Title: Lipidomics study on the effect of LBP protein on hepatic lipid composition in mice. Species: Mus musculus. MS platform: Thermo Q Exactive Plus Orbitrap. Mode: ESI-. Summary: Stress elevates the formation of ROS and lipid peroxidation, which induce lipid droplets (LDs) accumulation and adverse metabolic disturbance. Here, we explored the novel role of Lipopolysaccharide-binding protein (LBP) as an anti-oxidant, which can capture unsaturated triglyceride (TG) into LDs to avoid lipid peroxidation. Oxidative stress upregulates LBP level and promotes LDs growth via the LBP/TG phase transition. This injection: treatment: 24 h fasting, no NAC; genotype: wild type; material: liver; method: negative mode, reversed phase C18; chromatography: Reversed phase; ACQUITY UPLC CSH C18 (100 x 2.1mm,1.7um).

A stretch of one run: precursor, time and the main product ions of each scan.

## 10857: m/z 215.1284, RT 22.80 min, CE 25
mz,intensity
214.9596,1
215.0092,100
215.0479,1
215.0572,1
215.1277,1

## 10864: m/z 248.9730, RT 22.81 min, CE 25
mz,intensity
112.9846,3
154.9726,1
180.9120,1
248.9728,100

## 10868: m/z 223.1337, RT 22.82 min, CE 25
mz,intensity
149.1777,15
162.8925,33
168.0460,19
174.1210,17
179.1066,39
181.1232,27
197.9868,17
214.0249,24
223.1343,100

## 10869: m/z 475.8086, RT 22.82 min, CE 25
mz,intensity
110.9411,35
260.9923,28
301.2299,100
359.0317,28
401.8070,69
413.8090,45
475.8122,43

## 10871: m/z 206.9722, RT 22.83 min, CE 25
mz,intensity
102.9506,3
118.9917,14
121.0285,8
162.9819,100
163.0765,5
163.1121,4
206.9726,53

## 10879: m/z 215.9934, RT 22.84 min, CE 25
mz,intensity
144.0080,2
157.8631,1
215.9931,100

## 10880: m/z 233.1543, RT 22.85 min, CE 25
mz,intensity
97.0647,3
100.9249,2
116.9199,4
117.9281,2
159.0654,10
164.9263,4
188.9422,4
229.2589,3
233.1543,100

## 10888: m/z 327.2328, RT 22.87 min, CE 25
mz,intensity
75.0076,54
229.9193,36
283.2430,100

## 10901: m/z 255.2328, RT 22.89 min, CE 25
mz,intensity
88.1232,3
255.2324,100

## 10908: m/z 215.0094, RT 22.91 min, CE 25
mz,intensity
214.9597,1
215.0092,100
215.0479,1
215.0574,1
215.1271,1

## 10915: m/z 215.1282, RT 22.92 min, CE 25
mz,intensity
214.9598,1
215.0091,100
215.0481,1
215.0577,1
215.1272,1

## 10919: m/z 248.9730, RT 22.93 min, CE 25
mz,intensity
112.9846,4
154.9731,1
248.9728,100

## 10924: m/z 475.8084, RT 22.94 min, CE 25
mz,intensity
87.8978,34
168.0431,36
227.0820,100
229.2908,38
246.8034,31
301.2259,54
401.8074,99

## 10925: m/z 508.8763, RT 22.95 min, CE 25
mz,intensity
168.0392,7
168.1239,8
174.9553,35
301.2173,8
304.9136,100

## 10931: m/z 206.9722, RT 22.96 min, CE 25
mz,intensity
118.9919,12
121.0286,4
162.9822,100
163.0745,3
163.1124,5
206.9725,51

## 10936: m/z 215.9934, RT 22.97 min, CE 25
mz,intensity
144.0076,2
215.9930,100

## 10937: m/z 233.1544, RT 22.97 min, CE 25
mz,intensity
97.0646,3
100.9247,4
116.9199,2
118.9109,3
159.0653,7
164.9266,5
188.9412,5
220.1654,3
229.2559,3
233.1541,100

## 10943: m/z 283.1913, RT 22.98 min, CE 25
mz,intensity
103.8663,12
113.0450,11
265.1797,14
283.1935,100

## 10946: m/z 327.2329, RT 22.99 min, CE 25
mz,intensity
75.0075,76
283.2433,100

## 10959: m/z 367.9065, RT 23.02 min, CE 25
mz,intensity
75.1573,26
87.1353,29
98.2745,45
129.7344,30
144.9048,34
180.2516,27
187.9407,82
231.9311,100

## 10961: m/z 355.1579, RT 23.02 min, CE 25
mz,intensity
110.3336,23
116.9272,29
156.4007,26
298.5013,31
355.1563,100

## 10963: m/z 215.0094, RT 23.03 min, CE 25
mz,intensity
214.9605,1
214.9700,1
215.0092,100
215.0480,1
215.0587,1
215.1278,1

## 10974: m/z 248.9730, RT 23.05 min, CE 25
mz,intensity
112.9846,3
154.9729,1
180.9107,1
248.9729,100

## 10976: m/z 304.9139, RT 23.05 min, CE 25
mz,intensity
110.9376,3
146.9603,20
174.9553,100
301.2401,2
304.9131,4

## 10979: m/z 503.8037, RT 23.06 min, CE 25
mz,intensity
151.8767,40
168.0453,45
227.0847,97
301.2181,100
401.8115,55
429.8034,57

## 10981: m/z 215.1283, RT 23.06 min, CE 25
mz,intensity
214.9608,1
214.9703,1
215.0092,100
215.0481,1
215.0585,1
215.1273,1

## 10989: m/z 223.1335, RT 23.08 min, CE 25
mz,intensity
151.1121,18
162.8923,23
173.1325,14
179.0709,18
179.1069,15
181.1228,24
190.8886,20
223.1337,100

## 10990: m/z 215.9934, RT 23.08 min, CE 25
mz,intensity
144.0082,2
215.9930,100

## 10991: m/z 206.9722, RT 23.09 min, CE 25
mz,intensity
118.9920,16
121.0288,3
162.9821,100
163.0040,3
163.0755,4
163.1123,4
206.9724,57

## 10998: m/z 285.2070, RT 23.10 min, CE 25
mz,intensity
75.0075,17
285.2068,100
